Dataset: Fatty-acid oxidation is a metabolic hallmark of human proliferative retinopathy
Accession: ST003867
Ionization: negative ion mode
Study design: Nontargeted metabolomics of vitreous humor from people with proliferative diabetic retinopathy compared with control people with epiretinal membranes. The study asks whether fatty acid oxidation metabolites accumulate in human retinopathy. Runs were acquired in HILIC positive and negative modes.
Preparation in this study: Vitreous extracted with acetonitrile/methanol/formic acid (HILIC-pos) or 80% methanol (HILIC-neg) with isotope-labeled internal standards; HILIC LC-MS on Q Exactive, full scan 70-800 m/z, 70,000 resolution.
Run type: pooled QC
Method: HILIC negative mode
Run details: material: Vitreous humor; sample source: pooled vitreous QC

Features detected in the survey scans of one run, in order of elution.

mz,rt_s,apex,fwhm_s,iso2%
105.019,355,1.0e6,4,-
135.030,355,6.3e5,10,-
71.014,355,1.4e5,6,-
397.172,356,1.7e5,6,-
132.996,356,2.1e5,60,-
115.004,356,1.6e5,8,-
119.035,356,1.5e5,27,-
99.006,356,1.5e6,3,-
108.996,356,1.3e6,8,-
119.017,357,4.7e5,16,-
105.019,358,1.2e6,3,-
76.970,359,1.4e6,5,-
127.001,359,6.6e5,5,-
141.012,360,2.8e5,4,-
87.009,361,1.3e6,1,-
129.019,361,2.0e5,2,-
141.011,361,2.6e5,6,-
108.996,362,1.0e6,2,-
71.014,362,1.3e5,3,-
156.997,363,1.4e5,2,-
135.030,363,5.9e5,9,-
175.037,363,1.5e5,3,-
76.970,364,1.2e6,2,-
353.146,364,1.8e5,5,-
156.997,364,1.3e5,1,-
115.004,364,1.4e5,1,-
71.014,364,1.6e5,2,-
142.020,365,1.6e6,2,-
105.019,365,1.1e6,12,-
96.977,365,8.3e5,1,-
90.986,365,1.7e5,8,-
260.023,365,1.6e5,5,-
156.997,365,1.5e5,2,-
142.020,366,1.6e6,3,-
175.035,366,1.5e5,7,-
212.089,366,1.3e5,11,-
71.014,367,1.6e5,4,-
99.006,367,1.3e6,6,-
96.976,367,8.7e5,9,-
119.017,367,4.3e5,14,-
127.001,368,6.1e5,3,-
212.065,368,3.1e5,10,-
76.970,369,1.5e6,6,-
141.012,369,2.4e5,9,-
175.050,369,1.5e5,7,-
239.017,369,1.0e6,5,-
115.004,369,1.5e5,3,-
260.998,369,1.3e5,4,-
71.014,370,1.5e5,4,-
142.020,370,1.5e6,7,-
120.013,370,2.4e5,6,-
175.035,370,1.6e5,8,-
87.009,371,9.3e5,3,-
115.004,371,1.6e5,5,-
76.970,371,1.3e6,2,-
175.025,371,8.1e5,3,-
141.012,371,2.5e5,4,-
105.019,372,1.1e6,2,-
156.013,372,9.2e5,253,-
175.051,372,1.6e5,7,-
135.030,372,5.5e5,3,-
141.012,372,2.1e5,4,-
334.144,372,1.4e5,24,-
87.009,373,7.8e5,2,-
76.970,373,1.4e6,6,-
108.996,373,1.2e6,12,-
141.011,373,2.5e5,8,-
99.006,373,1.3e6,5,-
135.030,375,5.1e5,4,-
90.986,376,1.7e5,12,-
172.952,376,1.4e5,3,-
175.051,376,1.6e5,5,-
71.014,376,1.4e5,3,-
127.001,377,5.8e5,6,-
212.065,377,3.3e5,40,-
175.036,377,1.8e5,18,-
156.997,377,1.5e5,13,-
172.950,377,1.5e5,17,-
142.020,377,1.4e6,7,-
105.019,377,1.2e6,8,-
87.009,377,6.8e5,4,-
129.019,377,2.2e5,18,-
172.952,377,1.3e5,2,-
115.004,379,1.5e5,3,-
71.014,379,1.4e5,3,-
175.037,379,1.3e5,2,-
175.025,379,7.2e5,8,-
212.089,379,1.3e5,8,-
119.017,379,4.0e5,3,-
115.004,380,1.3e5,1,-
141.013,380,2.1e5,3,-
175.037,380,1.6e5,1,-
115.004,381,1.8e5,3,-
96.977,382,6.5e5,1,-
291.102,382,1.7e5,151,-
476.291,382,1.3e5,98,-
71.014,382,1.5e5,4,-
141.011,382,2.4e5,16,-
463.307,382,1.5e5,107,-
76.970,383,1.5e6,10,-
142.020,383,1.3e6,6,-
105.019,383,1.3e6,6,-
108.996,383,1.2e6,8,-
127.001,383,5.1e5,6,-
113.022,383,5.5e5,11,-
115.004,384,1.5e5,2,-
175.050,384,1.5e5,3,-
175.050,386,1.8e5,12,-
214.082,386,2.0e5,73,-
175.025,386,6.0e5,4,-
119.017,386,4.4e5,16,-
115.004,386,1.8e5,2,-
142.020,387,1.2e6,4,-
105.019,387,1.2e6,4,-
71.014,387,1.6e5,2,-
435.276,387,1.5e5,66,-
172.950,387,1.4e5,4,-
175.051,388,1.4e5,1,-
71.014,389,1.6e5,2,-
175.036,390,1.6e5,11,-
142.020,390,1.3e6,6,-
175.051,391,1.7e5,9,-
476.339,392,1.5e5,83,-
172.952,392,1.4e5,3,-
115.004,392,2.2e5,4,-
177.040,392,8.0e5,7,-
71.014,393,1.5e5,4,-
95.980,393,3.5e5,86,-
99.006,393,1.1e6,2,-
90.986,393,1.8e5,61,-
115.004,394,1.7e5,2,-
142.021,395,9.8e5,1,-
108.996,395,1.1e6,7,-
141.012,395,1.7e5,6,-
172.950,396,1.7e5,4,-
175.036,396,1.6e5,11,-
116.929,396,4.1e5,52,-
135.030,397,5.2e5,12,-
115.004,398,2.4e5,3,-
71.014,398,1.4e5,4,-
175.050,398,1.6e5,17,-
172.952,398,1.6e5,2,-
119.017,398,4.3e5,7,-
270.935,398,1.9e5,90,-
172.950,398,1.5e5,4,-
212.089,400,1.5e5,8,-
76.970,400,1.5e6,1,-
108.996,400,1.1e6,4,-
99.006,400,9.4e5,4,-
71.014,400,1.7e5,2,-
467.302,400,1.9e5,140,-
141.012,401,1.6e5,4,-
108.996,402,1.1e6,9,-
175.035,402,1.5e5,3,-
425.292,403,3.3e5,209,-
141.011,403,1.5e5,4,-
71.014,403,1.3e5,2,-
199.969,404,1.4e6,5,-
105.019,404,1.3e6,15,-
71.014,404,1.6e5,3,-
175.051,404,1.9e5,30,-
115.004,405,2.6e5,6,-
76.970,405,1.5e6,7,-
141.012,405,1.6e5,8,-
105.019,406,1.1e6,2,-
142.020,406,1.0e6,1,-
172.950,406,1.5e5,3,-
212.066,408,3.3e5,39,-
172.950,408,1.8e5,5,-
172.952,408,1.4e5,2,-
115.004,409,4.0e5,4,-
71.014,409,1.7e5,4,-
175.035,409,1.6e5,7,-
108.996,410,9.9e5,4,-
141.012,410,1.5e5,3,-
142.020,411,9.4e5,5,-
408.284,411,2.3e5,127,-
141.011,411,1.7e5,6,-
172.950,411,1.7e5,3,-
175.035,411,1.6e5,4,-
99.006,411,8.0e5,3,-
135.030,413,4.8e5,7,-
450.276,413,1.6e5,3,-
175.036,414,1.7e5,4,-
108.996,414,9.9e5,3,-
212.065,414,2.9e5,11,-
364.239,414,2.4e5,148,-
172.950,414,1.9e5,8,-
202.072,415,1.3e5,4,-
71.014,415,3.3e5,4,-
115.004,415,7.0e5,5,-
76.970,416,1.7e6,5,-
188.057,418,8.1e5,5,-
205.072,418,3.7e5,7,-
141.012,418,1.4e5,7,-
175.036,418,1.6e5,6,-
494.320,418,1.4e5,85,-
108.996,419,1.1e6,4,-
175.036,419,1.8e5,9,-
189.077,419,1.3e5,8,-
